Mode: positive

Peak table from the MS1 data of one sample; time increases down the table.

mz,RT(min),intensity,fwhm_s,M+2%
693.676,17.37,2.8e1,5,-
598.487,17.37,2.1e1,5,-
540.535,17.38,8.1e1,8,-
574.509,17.38,6.4e1,3,-
637.626,17.38,5.5e1,8,-
649.639,17.38,5.1e1,6,-
539.520,17.38,5.1e1,8,-
559.483,17.38,3.3e1,14,-
698.636,17.38,3.2e1,10,-
509.469,17.38,2.8e1,4,-
974.796,17.38,2.6e1,6,-
103.954,17.38,2.1e1,4,-
385.280,17.38,1.9e1,4,-
482.452,17.39,4.1e1,8,-
561.497,17.39,4.0e1,5,-
679.673,17.39,3.8e1,9,-
686.189,17.39,3.1e1,6,-
401.938,17.39,2.7e1,4,-
488.342,17.39,2.2e1,2,-
452.423,17.39,1.9e1,6,-
341.260,17.39,1.7e1,5,-
638.644,17.39,6.5e1,7,-
685.192,17.39,3.5e1,8,-
601.532,17.39,3.2e1,3,-
406.318,17.39,3.1e1,5,-
776.525,17.39,3.0e1,4,-
657.605,17.39,2.1e1,5,-
565.541,17.40,6.3e1,7,-
595.582,17.40,6.3e1,10,-
677.644,17.40,4.2e1,9,-
700.206,17.40,3.9e1,7,-
716.686,17.40,3.6e1,9,-
583.583,17.40,3.6e1,4,-
694.703,17.40,3.3e1,5,-
643.596,17.40,3.3e1,2,-
514.530,17.40,3.2e1,13,-
605.891,17.40,3.2e1,12,-
535.496,17.40,3.1e1,6,-
486.487,17.40,2.2e1,6,-
698.202,17.41,6.4e1,9,-
572.503,17.41,4.7e1,6,-
532.472,17.41,4.6e1,3,-
570.585,17.41,3.5e1,6,-
700.195,17.41,3.0e1,6,-
480.441,17.41,2.8e1,12,-
687.659,17.41,2.6e1,5,-
523.486,17.42,3.9e1,4,-
547.498,17.42,3.8e1,5,-
598.594,17.42,3.6e1,5,-
671.602,17.42,3.1e1,5,-
719.687,17.42,1.8e1,10,-
575.378,17.42,1.8e1,4,-
526.518,17.43,6.3e1,18,-
413.268,17.43,5.0e1,4,-
157.083,17.43,4.9e1,5,-
643.570,17.43,3.1e1,3,-
571.483,17.43,2.9e1,5,-
809.844,17.43,2.8e1,11,-
438.392,17.43,1.7e1,4,-
548.502,17.44,7.5e1,4,-
635.611,17.44,6.0e1,9,-
508.470,17.44,5.0e1,11,-
686.641,17.44,4.9e1,16,-
498.488,17.44,4.1e1,9,-
574.520,17.45,7.1e1,6,-
688.648,17.45,5.8e1,8,-
603.545,17.45,5.2e1,12,-
628.575,17.45,5.1e1,5,-
642.584,17.45,5.1e1,5,-
511.497,17.45,3.6e1,4,-
666.805,17.45,3.0e1,4,-
498.886,17.45,6.4e1,9,-
614.545,17.45,5.7e1,6,-
651.649,17.45,5.5e1,5,-
496.475,17.45,4.9e1,13,-
569.563,17.45,4.6e1,8,-
645.605,17.45,3.5e1,3,-
541.530,17.45,3.0e1,4,-
693.669,17.45,2.5e1,3,-
478.435,17.45,2.2e1,9,-
939.577,17.45,2.2e1,7,-
676.658,17.46,6.6e1,9,-
712.658,17.46,3.6e1,5,-
615.535,17.46,3.4e1,4,-
673.630,17.46,3.2e1,4,-
425.362,17.46,2.9e1,4,-
669.590,17.46,2.3e1,9,-
652.655,17.47,7.6e1,8,-
572.493,17.47,5.2e1,7,-
656.601,17.47,4.6e1,5,-
549.508,17.47,4.5e1,8,-
702.672,17.47,4.5e1,4,-
506.463,17.47,3.1e1,6,-
689.654,17.47,3.0e1,7,-
630.578,17.48,7.2e1,22,-
522.485,17.48,6.4e1,10,-
579.562,17.48,4.7e1,5,-
611.598,17.48,4.3e1,6,-
556.554,17.48,4.2e1,5,-
629.558,17.48,3.5e1,4,-
585.493,17.48,3.0e1,5,-
385.288,17.48,1.7e1,4,-
621.589,17.49,7.0e1,4,-
579.547,17.49,5.7e1,16,-
654.598,17.49,5.4e1,4,-
520.471,17.49,4.8e1,7,-
598.618,17.49,3.9e1,10,-
677.664,17.49,3.7e1,8,-
406.324,17.49,3.7e1,4,-
643.579,17.49,3.6e1,5,-
355.269,17.49,2.4e1,10,-
548.510,17.50,7.1e1,4,-
601.516,17.50,4.6e1,6,-
694.475,17.50,3.7e1,6,-
313.225,17.50,1.8e1,4,-
143.063,17.50,1.7e1,5,-
551.520,17.50,5.7e1,19,-
633.587,17.50,5.6e1,4,-
631.584,17.50,5.3e1,24,-
583.586,17.50,4.4e1,8,-
589.531,17.50,4.3e1,7,-
617.563,17.50,4.2e1,10,-
689.675,17.50,3.8e1,3,-
653.664,17.50,2.9e1,6,-
974.800,17.50,2.6e1,6,-
680.664,17.51,5.3e1,6,-
692.683,17.51,5.3e1,5,-
498.494,17.51,5.0e1,3,-
563.522,17.51,4.8e1,8,-
672.627,17.51,4.5e1,3,-
730.686,17.51,2.9e1,2,-
744.715,17.51,2.3e1,7,-
588.536,17.52,7.2e1,27,-
678.667,17.52,5.7e1,10,-
690.670,17.52,5.6e1,11,-
560.510,17.52,5.6e1,9,-
586.525,17.52,5.2e1,7,-
563.513,17.52,4.5e1,7,-
670.616,17.52,3.7e1,7,-
523.484,17.52,3.7e1,3,-
532.477,17.52,3.6e1,4,-
615.537,17.52,3.5e1,5,-
673.863,17.52,3.1e1,10,-
708.694,17.52,2.5e1,4,-
938.752,17.52,2.2e1,4,-
341.250,17.52,2.0e1,4,-
488.393,17.52,1.8e1,6,-
566.886,17.53,6.5e1,4,-
510.483,17.53,5.4e1,5,-
157.083,17.53,3.4e1,3,-
304.976,17.53,2.5e1,5,-
685.625,17.53,2.1e1,4,-
841.749,17.53,1.8e1,4,-
662.646,17.54,7.9e1,4,-
623.613,17.54,7.1e1,18,-
534.485,17.54,7.0e1,19,-
581.569,17.54,5.8e1,4,-
698.637,17.54,3.7e1,8,-
546.490,17.55,5.3e1,8,-
688.661,17.55,5.3e1,3,-
704.677,17.55,4.5e1,3,-
508.464,17.55,4.4e1,6,-
584.584,17.55,4.0e1,6,-
506.455,17.55,3.4e1,17,-
480.436,17.55,3.0e1,5,-
399.297,17.55,2.1e1,4,-
495.456,17.55,2.0e1,9,-
516.436,17.55,1.8e1,5,-
690.654,17.56,5.1e1,3,-
413.258,17.56,4.6e1,13,-
675.643,17.56,4.5e1,10,-
611.617,17.56,4.4e1,8,-
553.539,17.56,4.4e1,9,-
532.469,17.56,4.0e1,7,-
679.680,17.56,3.0e1,9,-
507.451,17.56,2.7e1,6,-
519.460,17.56,2.2e1,4,-
524.510,17.56,7.4e1,4,-
574.516,17.56,6.6e1,13,-
115.084,17.56,6.3e1,28,-
421.325,17.56,5.3e1,6,-
661.631,17.56,4.6e1,4,-
575.526,17.56,4.3e1,5,-
642.580,17.56,4.0e1,3,-
469.388,17.56,2.6e1,5,-
726.673,17.56,2.6e1,2,-
651.827,17.56,2.5e1,4,-
500.501,17.56,2.2e1,7,-
598.511,17.56,2.0e1,4,-
591.550,17.57,5.5e1,5,-
605.576,17.57,4.9e1,4,-
597.592,17.57,4.2e1,7,-
494.461,17.57,3.2e1,3,-
487.347,17.57,2.6e1,3,-
692.693,17.58,4.6e1,4,-
651.626,17.58,4.4e1,6,-
511.487,17.58,2.9e1,20,-
760.750,17.58,2.1e1,5,-
875.681,17.58,1.7e1,10,-
157.080,17.59,4.7e1,8,-
